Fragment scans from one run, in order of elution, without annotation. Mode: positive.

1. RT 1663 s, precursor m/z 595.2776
184.0432 | 0.04
239.2161 | 0.30
322.0073 | 0.22
539.3726 | 0.04
576.6627 | 0.03
578.1890 | 1.00

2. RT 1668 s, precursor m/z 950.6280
597.2303 | 0.06
653.2390 | 0.25
691.3328 | 0.08
709.2637 | 0.93
747.4164 | 0.23
764.7374 | 0.13
765.4265 | 1.00
803.5371 | 0.10
821.3356 | 0.20
859.6152 | 0.05

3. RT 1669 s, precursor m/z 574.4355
288.2339 | 0.12
319.0796 | 0.68
375.0914 | 0.33
455.3736 | 0.15
500.4084 | 0.12
517.3599 | 0.13
518.3710 | 0.79
546.4130 | 0.16
556.3712 | 1.00
557.4420 | 0.47

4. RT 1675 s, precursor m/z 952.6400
654.3336 | 0.15
655.3576 | 0.15
709.5007 | 0.15
710.3956 | 0.51
711.3439 | 0.69
749.4899 | 0.19
766.4021 | 0.51
767.3824 | 1.00
805.5067 | 0.11
823.4654 | 0.16

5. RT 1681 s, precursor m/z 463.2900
196.9637 | 0.04
363.1835 | 1.00
407.2280 | 0.20
427.2780 | 0.61
433.2560 | 0.12
445.2739 | 0.19

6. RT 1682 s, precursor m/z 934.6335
674.5375 | 0.04
675.3557 | 0.04
693.2894 | 0.26
731.4230 | 0.23
749.3760 | 1.00
787.4925 | 0.12
805.3421 | 0.27
843.5817 | 0.09
861.6568 | 0.05
899.5833 | 0.12

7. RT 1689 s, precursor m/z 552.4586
270.2058 | 0.04
281.0897 | 0.04
298.2822 | 1.00
316.2799 | 0.06
342.1684 | 0.09
496.2787 | 0.04
534.4528 | 0.73
535.4202 | 0.16

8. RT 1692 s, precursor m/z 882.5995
184.0085 | 0.19
282.9750 | 0.25
544.3554 | 0.30
572.4087 | 0.24
622.5027 | 0.76
623.5674 | 0.28
627.6052 | 0.34
795.5500 | 0.50
864.5284 | 1.00
865.6458 | 0.18

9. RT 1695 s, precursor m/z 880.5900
184.0983 | 0.12
283.0490 | 0.16
570.3817 | 0.12
605.6288 | 0.30
621.5482 | 0.50
695.5949 | 0.12
793.5424 | 0.53
862.1216 | 0.28
862.7573 | 1.00
863.5766 | 0.23

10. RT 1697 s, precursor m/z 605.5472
247.2018 | 0.07
249.1864 | 0.03
265.2018 | 0.36
266.2216 | 0.03
267.2098 | 0.13
293.2080 | 0.04
321.2195 | 0.10
531.5076 | 0.09
549.4266 | 0.03
605.5536 | 1.00

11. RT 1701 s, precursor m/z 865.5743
184.0760 | 0.13
473.5786 | 0.15
491.5357 | 0.21
605.5642 | 0.23
652.5953 | 0.20
654.5756 | 0.56
679.6706 | 0.13
680.6221 | 1.00
847.5997 | 0.91
848.5408 | 0.12

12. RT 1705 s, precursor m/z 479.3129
293.1092 | 0.01
423.2354 | 0.33
424.3452 | 0.01
461.3275 | 0.03
479.3112 | 1.00

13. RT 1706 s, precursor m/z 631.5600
265.1981 | 0.10
272.1802 | 0.08
293.2203 | 0.12
341.2755 | 0.64
342.2630 | 1.00
343.2629 | 0.46
345.2356 | 0.09
346.2436 | 0.12
613.3522 | 0.11
631.5540 | 0.41

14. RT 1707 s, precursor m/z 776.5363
184.0114 | 0.05
577.5273 | 0.22
591.5193 | 1.00
592.2289 | 0.04
758.5582 | 0.28

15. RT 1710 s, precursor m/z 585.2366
211.1213 | 0.24
339.9694 | 0.15
568.1318 | 1.00

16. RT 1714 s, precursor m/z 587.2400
211.1288 | 0.14
212.2034 | 0.05
213.1523 | 0.06
339.9817 | 0.03
341.0203 | 0.04
341.9426 | 0.12
531.4124 | 0.03
569.5745 | 0.18
570.1958 | 1.00

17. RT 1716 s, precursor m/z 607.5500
247.2065 | 0.19
248.2042 | 0.18
265.2091 | 0.95
266.2231 | 1.00
267.2225 | 0.54
268.2224 | 0.39
321.2476 | 0.18
322.2443 | 0.25
532.5398 | 0.25
589.4781 | 0.67

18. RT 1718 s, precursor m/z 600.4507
269.1669 | 0.10
270.1852 | 0.07
313.2169 | 1.00
314.2268 | 0.79
488.2829 | 0.05
543.3219 | 0.16
544.3505 | 0.90
581.7592 | 0.06
582.4569 | 0.28
583.4241 | 0.30

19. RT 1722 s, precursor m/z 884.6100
184.0542 | 0.17
282.9404 | 0.49
603.4714 | 0.23
624.4849 | 0.42
625.5723 | 0.43
628.6218 | 0.16
849.6357 | 0.12
856.6884 | 0.13
866.5500 | 1.00
867.5209 | 0.25

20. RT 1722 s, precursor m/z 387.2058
94.9802 | 0.03
100.9156 | 0.04
275.0807 | 0.14
331.1443 | 0.97
387.2063 | 1.00

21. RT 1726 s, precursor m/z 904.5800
299.0250 | 0.63
643.6137 | 0.12
644.6876 | 0.20
719.6565 | 0.12
787.6548 | 0.11
789.4438 | 0.11
845.6104 | 0.20
886.6082 | 1.00
887.6477 | 0.56
904.5718 | 0.70

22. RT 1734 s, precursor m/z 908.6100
227.1447 | 0.27
255.1560 | 0.41
282.9408 | 0.21
287.0127 | 0.17
570.4301 | 0.17
647.5851 | 0.17
648.5832 | 1.00
650.5869 | 0.37
890.5535 | 0.67
891.6808 | 0.18

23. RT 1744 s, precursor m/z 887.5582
282.9611 | 1.00
341.2625 | 0.03
605.5462 | 0.47
627.5404 | 1.00
645.5702 | 0.08
869.5519 | 0.04

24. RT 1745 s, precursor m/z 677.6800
184.0091 | 0.21
185.0050 | 0.04
322.2847 | 0.03
338.3161 | 0.50
339.3152 | 1.00
340.3150 | 0.54
617.3856 | 0.04
621.3785 | 0.10
659.4706 | 0.06
660.4222 | 0.07

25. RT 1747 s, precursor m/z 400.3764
129.0736 | 0.36
298.2918 | 1.00
298.9334 | 0.05
382.3340 | 0.04
400.3729 | 0.93

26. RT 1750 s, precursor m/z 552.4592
195.0861 | 0.02
281.1094 | 0.02
298.2714 | 0.15
342.1921 | 0.02
534.4602 | 0.43
535.4948 | 0.02
552.4539 | 1.00

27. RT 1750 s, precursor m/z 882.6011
184.0729 | 0.25
283.0576 | 0.20
544.2985 | 0.23
621.5222 | 0.17
622.5776 | 1.00
623.5283 | 0.22
683.6102 | 0.16
795.4717 | 0.40
864.5351 | 0.94
865.6907 | 0.25

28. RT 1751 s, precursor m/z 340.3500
255.2190 | 0.04
269.2538 | 0.04
283.2418 | 0.03
304.2939 | 0.54
305.2873 | 0.06
322.2993 | 1.00
323.2773 | 0.12

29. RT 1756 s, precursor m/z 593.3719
298.2972 | 0.23
299.2277 | 0.12
459.2230 | 0.10
519.3860 | 0.14
537.3237 | 1.00
547.4537 | 0.34
574.6239 | 0.10
575.4568 | 0.75
576.4584 | 0.14
585.0881 | 0.34

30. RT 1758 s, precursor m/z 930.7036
286.9849 | 0.73
298.8493 | 0.23
656.3867 | 0.14
670.5974 | 0.34
786.6170 | 0.20
815.9095 | 0.18
874.5229 | 0.31
912.6439 | 1.00
913.6727 | 0.29
922.6269 | 0.12

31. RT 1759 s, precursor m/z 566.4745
295.1805 | 0.03
298.3004 | 0.16
356.2222 | 0.03
510.3524 | 0.04
548.4993 | 1.00
549.4960 | 0.18

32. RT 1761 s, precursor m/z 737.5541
183.9828 | 0.85
184.9935 | 0.20
263.2126 | 0.44
552.4755 | 0.37
596.4926 | 0.18
639.4827 | 0.26
681.4905 | 0.35
719.4949 | 1.00
720.5369 | 0.32
729.1254 | 0.17

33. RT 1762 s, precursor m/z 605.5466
135.0302 | 0.02
137.0526 | 0.02
247.1655 | 0.08
249.1826 | 0.03
265.1893 | 0.37
267.2019 | 0.15
321.2048 | 0.08
531.4764 | 0.06
549.4114 | 0.02
605.5422 | 1.00

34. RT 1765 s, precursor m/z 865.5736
491.4324 | 0.16
605.6371 | 0.24
654.5397 | 0.39
679.7809 | 0.13
680.5951 | 1.00
809.3798 | 0.12
821.8146 | 0.09
829.5348 | 0.11
847.5107 | 0.77
848.5527 | 0.26

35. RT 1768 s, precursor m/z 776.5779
184.0372 | 1.00
577.5358 | 0.16
591.5498 | 0.77
758.5642 | 0.82
759.2785 | 0.03

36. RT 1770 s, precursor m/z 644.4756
132.0699 | 1.00
191.1444 | 0.14
267.2149 | 0.13
285.1952 | 0.22
341.2696 | 0.37
342.2885 | 0.13
359.3108 | 0.62
360.2641 | 0.20
626.5663 | 0.42
627.5065 | 0.20

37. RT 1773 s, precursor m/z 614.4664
270.2732 | 0.16
275.1566 | 0.19
327.2985 | 0.40
328.3113 | 0.20
358.2361 | 0.16
481.3572 | 0.45
558.4066 | 0.36
579.4495 | 0.33
596.3505 | 1.00
597.3842 | 0.95

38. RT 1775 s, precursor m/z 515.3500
457.3479 | 0.13
458.3066 | 1.00
459.2337 | 0.78
459.8338 | 0.05

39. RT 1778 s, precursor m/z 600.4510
203.1751 | 0.06
269.2220 | 0.07
270.2932 | 0.09
313.2609 | 1.00
314.2325 | 0.73
513.3564 | 0.21
544.4198 | 0.14
582.4717 | 0.24
583.4488 | 0.15
591.8524 | 0.05

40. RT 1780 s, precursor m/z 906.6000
283.0242 | 0.18
591.4741 | 0.25
628.4598 | 0.13
645.5466 | 0.14
646.5382 | 0.51
666.4842 | 0.14
819.4802 | 0.15
847.6039 | 0.15
888.6240 | 1.00
889.8232 | 0.41

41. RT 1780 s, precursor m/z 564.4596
265.0910 | 0.08
270.2246 | 1.00
271.2488 | 0.03
316.2868 | 0.16
332.2596 | 0.03
423.3149 | 0.04
508.3998 | 0.24
546.4232 | 0.32
547.3827 | 0.05

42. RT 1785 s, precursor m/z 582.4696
298.2652 | 0.68
299.3031 | 0.07
311.2407 | 0.04
316.2956 | 0.57
372.2907 | 1.00
373.2971 | 0.71
456.2483 | 0.07
526.2811 | 0.07
564.4514 | 0.63
565.4590 | 0.13

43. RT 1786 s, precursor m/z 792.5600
183.9785 | 0.04
605.5298 | 0.13
606.5566 | 0.18
607.5302 | 1.00
774.5182 | 0.10

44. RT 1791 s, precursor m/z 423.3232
311.1519 | 0.01
339.2187 | 0.01
367.2589 | 0.14
395.2944 | 0.01
405.3208 | 0.05
406.2084 | 0.01
408.2904 | 0.07
423.3226 | 1.00

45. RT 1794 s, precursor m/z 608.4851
298.2446 | 1.00
299.2599 | 0.04
337.1366 | 0.05
552.3426 | 0.04
590.4750 | 0.26

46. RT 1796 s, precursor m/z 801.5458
183.9781 | 0.07
203.0384 | 0.05
219.0812 | 1.00
560.2182 | 0.04
616.5451 | 0.04
621.4275 | 0.03
728.3234 | 0.09
783.6561 | 0.16
784.4708 | 0.32

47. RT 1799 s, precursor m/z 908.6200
283.0012 | 0.33
287.0129 | 0.08
626.5880 | 0.13
647.5051 | 0.19
648.5440 | 1.00
650.5648 | 0.28
873.6443 | 0.07
879.6533 | 0.12
890.6355 | 0.38
891.6003 | 0.08

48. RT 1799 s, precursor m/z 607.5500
265.2054 | 0.04
266.2045 | 0.05
267.2137 | 0.04
298.2591 | 1.00
337.1679 | 0.05
551.3497 | 0.10
589.4734 | 0.03
590.4886 | 0.27

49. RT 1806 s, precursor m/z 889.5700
282.9839 | 0.35
284.0418 | 0.10
505.2808 | 0.30
605.4532 | 0.08
607.5872 | 0.17
627.5618 | 0.10
628.5949 | 0.14
629.5530 | 1.00
871.6436 | 0.33
889.5833 | 0.12

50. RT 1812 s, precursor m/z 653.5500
341.2810 | 0.04
541.2722 | 0.11
597.3375 | 1.00
598.3306 | 0.28
653.5566 | 0.04

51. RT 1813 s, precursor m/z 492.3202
270.2169 | 0.12
286.2295 | 0.16
288.2342 | 0.05
435.2380 | 0.07
436.2483 | 0.29
456.4037 | 0.03
474.3831 | 0.27
475.2750 | 1.00
475.9452 | 0.04

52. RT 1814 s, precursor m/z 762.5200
184.0103 | 0.33
184.9826 | 0.05
563.5858 | 0.04
577.5098 | 1.00
578.1410 | 0.03
744.5882 | 0.70

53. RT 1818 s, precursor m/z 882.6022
282.9879 | 0.23
600.5452 | 0.12
621.5303 | 0.16
622.4614 | 1.00
623.4907 | 0.20
627.6003 | 0.15
683.7113 | 0.10
697.3532 | 0.09
795.5551 | 0.44
864.5855 | 0.78

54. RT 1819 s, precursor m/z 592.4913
265.1640 | 0.01
298.2627 | 0.42
299.2278 | 0.05
321.1645 | 0.07
574.4835 | 0.17
575.4752 | 0.04
592.4993 | 1.00

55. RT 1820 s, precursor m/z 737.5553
183.9970 | 1.00
184.9569 | 0.36
263.1779 | 0.46
475.3032 | 0.18
552.4731 | 0.30
639.6203 | 0.31
681.4032 | 0.52
701.6007 | 0.20
719.4609 | 0.66
720.5060 | 0.23

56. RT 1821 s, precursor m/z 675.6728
183.9910 | 1.00
184.9026 | 0.06
338.2903 | 0.40
619.4080 | 0.09
657.4284 | 0.16
658.4304 | 0.09

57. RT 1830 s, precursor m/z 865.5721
491.5231 | 0.06
505.2420 | 0.08
654.6470 | 0.20
679.7492 | 0.14
680.5674 | 1.00
695.5035 | 0.12
764.5725 | 0.05
778.5107 | 0.13
847.5638 | 0.43
848.6082 | 0.13

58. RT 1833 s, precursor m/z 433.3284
85.1038 | 0.27
127.0502 | 0.48
141.0685 | 0.57
275.0742 | 0.96
289.0765 | 1.00
307.1482 | 0.23
320.8750 | 0.46
322.8695 | 0.36
377.1572 | 0.43
415.2503 | 0.60

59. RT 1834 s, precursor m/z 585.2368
211.2149 | 0.27
269.2278 | 0.07
297.2296 | 0.14
298.2477 | 0.18
299.2281 | 0.07
339.9966 | 0.13
529.3307 | 0.64
566.4803 | 0.17
567.5642 | 0.55
568.2457 | 1.00

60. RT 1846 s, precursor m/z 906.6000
607.6518 | 0.15
645.6183 | 0.09
646.5881 | 0.80
650.5822 | 0.10
721.6144 | 0.09
847.6134 | 0.17
870.6681 | 0.20
877.5644 | 0.09
888.6030 | 1.00
889.6587 | 0.35

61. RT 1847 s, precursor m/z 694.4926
183.9980 | 0.20
309.2681 | 0.04
337.2821 | 0.04
514.4257 | 0.09
582.3792 | 0.04
607.4017 | 1.00
638.4003 | 0.26
676.4594 | 0.19
677.5126 | 0.07

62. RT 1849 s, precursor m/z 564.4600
254.2132 | 0.06
265.0738 | 0.10
270.2431 | 0.99
271.2274 | 0.06
321.2425 | 0.06
508.4018 | 1.00
509.4802 | 0.08
528.3362 | 0.14
546.4412 | 0.39
547.4522 | 0.09

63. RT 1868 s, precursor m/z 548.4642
219.1404 | 0.25
270.2236 | 1.00
270.8454 | 0.05
305.1861 | 0.13
376.3877 | 0.04
394.3926 | 0.30
492.3993 | 0.09
530.4041 | 0.92
548.4584 | 0.94

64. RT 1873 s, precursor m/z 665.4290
443.2285 | 0.05
499.3078 | 0.04
553.3047 | 0.04
591.3628 | 0.11
609.3357 | 0.52
647.4106 | 1.00
648.1442 | 0.04

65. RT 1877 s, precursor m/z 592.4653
184.0033 | 0.03
265.2392 | 0.02
298.2586 | 0.34
321.1696 | 0.09
480.2399 | 0.01
533.3941 | 0.02
536.2941 | 0.06
574.4857 | 0.20
575.4427 | 0.02
592.4742 | 1.00

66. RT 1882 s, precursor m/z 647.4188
183.9885 | 0.05
423.1198 | 0.11
479.1902 | 0.46
480.1988 | 0.15
535.2791 | 0.59
536.2870 | 0.20
591.3340 | 1.00
592.3639 | 0.15
629.5244 | 0.11
630.4349 | 0.05

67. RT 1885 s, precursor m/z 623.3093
267.1881 | 0.24
321.9718 | 0.12
511.2570 | 0.10
567.3170 | 1.00
605.5639 | 0.06
606.2542 | 0.41

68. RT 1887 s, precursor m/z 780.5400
184.0188 | 1.00
184.9605 | 0.19
537.4484 | 0.12
593.4200 | 0.17
621.4454 | 0.24
622.4415 | 0.19
639.5057 | 0.13
650.4612 | 0.21
666.4399 | 0.10
762.5583 | 0.18

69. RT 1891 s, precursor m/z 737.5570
184.0204 | 1.00
185.0054 | 0.17
263.2288 | 0.24
475.2473 | 0.07
596.5612 | 0.07
639.5068 | 0.12
681.5158 | 0.17
702.6242 | 0.06
719.4776 | 0.40
720.5471 | 0.14

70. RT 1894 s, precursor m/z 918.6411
399.1589 | 0.10
455.2073 | 0.11
511.2713 | 0.20
565.1623 | 0.94
567.3376 | 0.05
621.1791 | 1.00
621.9751 | 0.04
623.3359 | 0.07
677.2101 | 0.77
733.3457 | 0.20

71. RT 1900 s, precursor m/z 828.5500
184.0020 | 0.55
627.5499 | 0.07
628.5828 | 0.09
629.5521 | 1.00
643.5602 | 0.27
810.6144 | 0.23

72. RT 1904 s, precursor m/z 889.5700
282.9680 | 0.27
285.0096 | 0.08
505.2299 | 0.41
607.5865 | 0.08
627.5996 | 0.13
628.5804 | 0.11
629.5533 | 1.00
704.5688 | 0.09
871.5623 | 0.44
872.6566 | 0.15

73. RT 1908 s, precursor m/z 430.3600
299.3131 | 0.18
300.1493 | 0.52
301.1020 | 0.66
311.2486 | 0.75
341.9873 | 0.17
355.1394 | 0.14
356.1971 | 0.65
357.1505 | 1.00
412.4187 | 0.30
413.2617 | 0.36

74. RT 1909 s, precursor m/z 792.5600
183.9627 | 0.04
605.5377 | 0.12
606.5515 | 0.19
607.5243 | 1.00
651.4889 | 0.03

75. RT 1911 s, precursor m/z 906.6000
283.0884 | 0.15
624.5023 | 0.16
628.6603 | 0.10
645.6912 | 0.28
646.5032 | 1.00
821.4895 | 0.11
870.4564 | 0.11
872.8033 | 0.10
888.6326 | 0.88
889.8280 | 0.28

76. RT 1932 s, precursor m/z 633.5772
267.2798 | 0.11
293.2197 | 0.41
349.2741 | 0.17
559.6033 | 0.09
573.4139 | 0.12
577.3037 | 0.28
615.4437 | 0.14
616.3875 | 0.29
617.5182 | 0.11
633.5685 | 1.00

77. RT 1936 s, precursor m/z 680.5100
184.0111 | 1.00
184.9980 | 0.31
186.0037 | 0.13
624.3691 | 0.08

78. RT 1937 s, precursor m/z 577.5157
135.0433 | 0.03
237.1912 | 0.05
239.1639 | 0.19
247.2088 | 0.07
265.2168 | 0.32
321.2472 | 0.11
503.4970 | 0.07
521.3696 | 0.07
559.4316 | 0.06
577.5112 | 1.00

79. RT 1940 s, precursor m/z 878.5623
183.9892 | 1.00
536.4753 | 0.12
550.3848 | 0.05
568.3373 | 0.04
579.4744 | 0.04
860.5888 | 0.46

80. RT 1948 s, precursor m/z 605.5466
135.0220 | 0.03
247.1765 | 0.07
249.2021 | 0.03
265.1939 | 0.36
267.2099 | 0.14
321.2362 | 0.07
341.2626 | 0.03
531.4846 | 0.06
549.4404 | 0.06
605.5543 | 1.00

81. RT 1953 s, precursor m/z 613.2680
239.1699 | 0.43
339.9658 | 0.14
594.9409 | 0.03
596.1978 | 1.00

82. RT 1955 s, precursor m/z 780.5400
184.0040 | 1.00
184.9855 | 0.26
186.0163 | 0.08
529.3635 | 0.04
547.3694 | 0.16
548.3868 | 0.12
593.4294 | 0.04
622.5092 | 0.03
639.5110 | 0.07
762.4714 | 0.06

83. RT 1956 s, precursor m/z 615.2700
239.1849 | 0.23
240.2336 | 0.07
241.2097 | 0.07
339.9198 | 0.03
341.1234 | 0.06
341.9692 | 0.14
559.3929 | 0.03
598.1024 | 1.00

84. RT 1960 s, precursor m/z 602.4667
265.2090 | 0.07
313.2001 | 0.11
314.2940 | 0.09
319.3031 | 0.06
345.3130 | 0.06
546.3278 | 0.16
570.4695 | 1.00
584.3870 | 0.20
585.3463 | 0.08
593.3319 | 0.05

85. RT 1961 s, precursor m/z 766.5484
183.9850 | 1.00
403.2320 | 0.09
406.2873 | 0.04
581.5198 | 0.04
625.5178 | 0.47
668.4973 | 0.05
679.4744 | 0.03
706.5653 | 0.04
748.4889 | 0.22
749.4657 | 0.13

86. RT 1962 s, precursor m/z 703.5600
184.0118 | 1.00
185.0016 | 0.25
186.0042 | 0.09
685.5509 | 0.15

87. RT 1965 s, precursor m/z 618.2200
280.1259 | 0.18
339.4163 | 0.19
341.3090 | 1.00
342.2964 | 0.23
561.3244 | 0.38
562.3936 | 1.00
582.5198 | 0.21
599.5217 | 0.63
600.5373 | 0.88
601.3375 | 0.56

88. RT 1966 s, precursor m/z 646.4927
132.0879 | 0.04
535.2847 | 0.10
590.5958 | 0.05
591.3365 | 1.00
592.1234 | 0.04
600.4869 | 0.04
628.5561 | 0.09
629.4896 | 0.05
646.4996 | 0.10

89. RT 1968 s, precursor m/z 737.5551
184.0158 | 0.25
185.0402 | 0.05
263.2627 | 0.03
595.5353 | 0.06
596.4894 | 1.00
681.5324 | 0.05
719.4894 | 0.09
737.5654 | 0.22

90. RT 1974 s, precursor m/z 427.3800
128.9879 | 0.04
185.0829 | 0.47
203.0567 | 0.16
269.1456 | 0.34
287.1742 | 0.06
297.1201 | 0.27
315.2086 | 1.00

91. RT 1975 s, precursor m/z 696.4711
262.2013 | 0.05
504.4685 | 0.06
516.4782 | 1.00
518.4818 | 0.11
534.4939 | 0.41
640.3865 | 0.23
678.4966 | 0.04
679.4704 | 0.24

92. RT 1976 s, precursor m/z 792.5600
184.0213 | 0.09
605.5887 | 0.13
606.5870 | 0.19
607.5664 | 1.00
608.3141 | 0.04
651.5591 | 0.04
774.4938 | 0.04

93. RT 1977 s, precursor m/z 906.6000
282.9942 | 0.18
645.7802 | 0.16
646.5544 | 0.72
648.0369 | 0.15
819.5618 | 0.19
821.5576 | 0.14
846.8046 | 0.16
847.7156 | 0.20
888.5564 | 1.00
889.6514 | 0.60

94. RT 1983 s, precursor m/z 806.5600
184.0333 | 1.00
185.0153 | 0.20
186.0007 | 0.05
606.5677 | 0.04
607.5981 | 0.17
621.5482 | 0.06
788.6198 | 0.15

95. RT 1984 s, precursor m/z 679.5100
184.0182 | 0.69
185.0089 | 0.13
567.3286 | 0.12
623.3580 | 1.00
623.9969 | 0.04
661.4374 | 0.06

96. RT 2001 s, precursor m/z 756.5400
184.0174 | 1.00
185.0188 | 0.26
185.9790 | 0.11
255.1864 | 0.04
615.4908 | 0.06
697.4752 | 0.05
738.5222 | 0.03

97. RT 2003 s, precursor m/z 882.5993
183.9684 | 0.73
184.9943 | 0.15
283.0301 | 0.33
621.5367 | 0.25
622.5063 | 1.00
623.5027 | 0.29
697.4538 | 0.15
795.5289 | 0.60
864.5738 | 0.85
865.4520 | 0.25

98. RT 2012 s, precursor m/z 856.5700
184.0000 | 1.00
184.9964 | 0.24
186.0725 | 0.06
631.4106 | 0.06
657.6103 | 0.18
671.6301 | 0.16
769.5766 | 0.18
770.6033 | 0.06
838.6937 | 0.20
839.5947 | 0.08

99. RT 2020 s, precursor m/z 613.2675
239.1497 | 0.40
327.2249 | 0.05
339.9568 | 0.15
557.3381 | 0.09
596.1616 | 1.00

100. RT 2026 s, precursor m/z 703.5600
184.0375 | 1.00
185.0632 | 0.16
186.0619 | 0.05
685.6558 | 0.12
703.5547 | 0.04

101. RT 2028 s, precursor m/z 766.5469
184.0140 | 1.00
184.9981 | 0.06
364.2338 | 0.06
375.2398 | 0.11
403.2613 | 0.15
625.5237 | 0.77
679.4461 | 0.43
707.4839 | 0.05
748.4990 | 0.24
749.5112 | 0.20

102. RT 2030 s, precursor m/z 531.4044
111.0597 | 0.07
167.0741 | 0.04
185.0942 | 0.04
273.1072 | 0.47
291.1078 | 0.32
345.1478 | 1.00
475.2635 | 0.08
513.3551 | 0.61

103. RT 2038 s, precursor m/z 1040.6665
518.5316 | 0.04
536.4564 | 0.16
554.4920 | 0.06
698.6819 | 0.05
860.6530 | 0.16
878.6719 | 0.08
1022.6871 | 1.00

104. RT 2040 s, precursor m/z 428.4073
185.1107 | 0.61
244.2319 | 0.03
270.2457 | 1.00
271.2297 | 0.06
299.1604 | 0.04
318.8860 | 0.07
340.9991 | 0.14
355.2185 | 0.06
410.3390 | 0.07
411.3694 | 0.05

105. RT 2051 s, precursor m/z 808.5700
184.0094 | 1.00
184.9606 | 0.09
482.3504 | 0.10
537.3422 | 0.18
621.4500 | 0.28
648.4672 | 0.11
649.4539 | 0.50
650.4417 | 0.91
666.4417 | 0.21
790.5892 | 0.40

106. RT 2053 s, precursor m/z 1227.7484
844.7841 | 0.23
900.6881 | 0.33
986.5813 | 0.21
1006.7118 | 0.20
1042.6467 | 0.83
1097.7548 | 0.29
1098.7261 | 0.71
1154.7373 | 1.00
1209.7422 | 0.60
1210.7750 | 0.28

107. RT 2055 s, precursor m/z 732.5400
184.0197 | 1.00
185.0106 | 0.26
186.0155 | 0.10

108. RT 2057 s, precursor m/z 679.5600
184.0072 | 0.74
185.0030 | 0.19
185.9789 | 0.05
567.3260 | 0.14
595.3945 | 0.16
605.3711 | 0.04
607.3717 | 0.04
623.3579 | 1.00
623.9943 | 0.04
661.4349 | 0.56

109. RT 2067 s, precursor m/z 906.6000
283.0079 | 0.18
645.5701 | 0.15
646.5845 | 1.00
723.6631 | 0.11
765.8177 | 0.09
808.6420 | 0.09
847.6544 | 0.10
888.6050 | 0.51
889.6086 | 0.25
896.1812 | 0.10

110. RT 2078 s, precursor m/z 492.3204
288.3553 | 0.04
435.3573 | 0.13
436.2329 | 0.33
437.1583 | 0.03
474.3801 | 0.37
475.2968 | 1.00

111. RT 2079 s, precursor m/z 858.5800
183.9836 | 1.00
184.9885 | 0.21
185.9870 | 0.09
282.9559 | 0.20
577.5018 | 0.07
599.5991 | 0.06
673.5511 | 0.22
674.6464 | 0.04
771.5533 | 0.11
840.5007 | 0.08

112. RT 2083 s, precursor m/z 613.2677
239.1607 | 0.35
327.2539 | 0.19
339.9450 | 0.14
501.2898 | 0.03
557.3245 | 0.29
594.8156 | 0.08
596.1168 | 1.00

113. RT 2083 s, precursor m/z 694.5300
184.0724 | 1.00
185.0759 | 0.28
186.0766 | 0.13

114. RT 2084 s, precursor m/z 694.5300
184.0045 | 1.00
185.0145 | 0.31
185.9852 | 0.14
336.1956 | 0.07
570.4980 | 0.05
638.3780 | 0.11
676.5701 | 0.04

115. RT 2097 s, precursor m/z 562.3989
263.2361 | 0.06
280.2751 | 0.18
288.2331 | 0.30
291.1281 | 0.18
298.2555 | 1.00
341.2821 | 0.05
506.2910 | 0.09
527.4062 | 0.05
544.4933 | 0.66
545.4236 | 0.21

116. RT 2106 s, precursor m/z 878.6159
536.4867 | 0.30
554.4231 | 0.06
577.6125 | 0.09
579.5640 | 0.09
605.6568 | 0.07
695.6054 | 0.12
819.4737 | 0.58
820.4847 | 0.07
860.6120 | 1.00
861.6536 | 0.07

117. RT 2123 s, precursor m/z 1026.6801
520.5501 | 0.11
521.5802 | 0.17
522.6005 | 0.17
540.5741 | 0.10
684.6154 | 0.07
846.7163 | 0.08
864.6961 | 0.07
1002.4459 | 0.05
1008.6707 | 1.00
1009.6356 | 0.08

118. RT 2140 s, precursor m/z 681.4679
259.0369 | 0.07
501.5686 | 0.06
543.3829 | 0.34
545.3834 | 0.23
557.4562 | 0.16
561.3790 | 0.59
597.4290 | 0.06
607.4004 | 0.07
625.3935 | 0.43
663.4780 | 1.00

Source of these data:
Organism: Homo sapiens
Instrument: LTQ Orbitrap Velos
Preparation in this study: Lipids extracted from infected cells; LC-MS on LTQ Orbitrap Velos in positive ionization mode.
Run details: method: lipidomics, positive ionization, LTQ Orbitrap Velos; treatment: mock infection; strain: 2B4; dose: MOI 5; time: 36 h post-infection; material: cells
Dataset: Lipidomics charactarization of SARS infected 2B4 cells positive ionization
Keywords: proteomics
Repository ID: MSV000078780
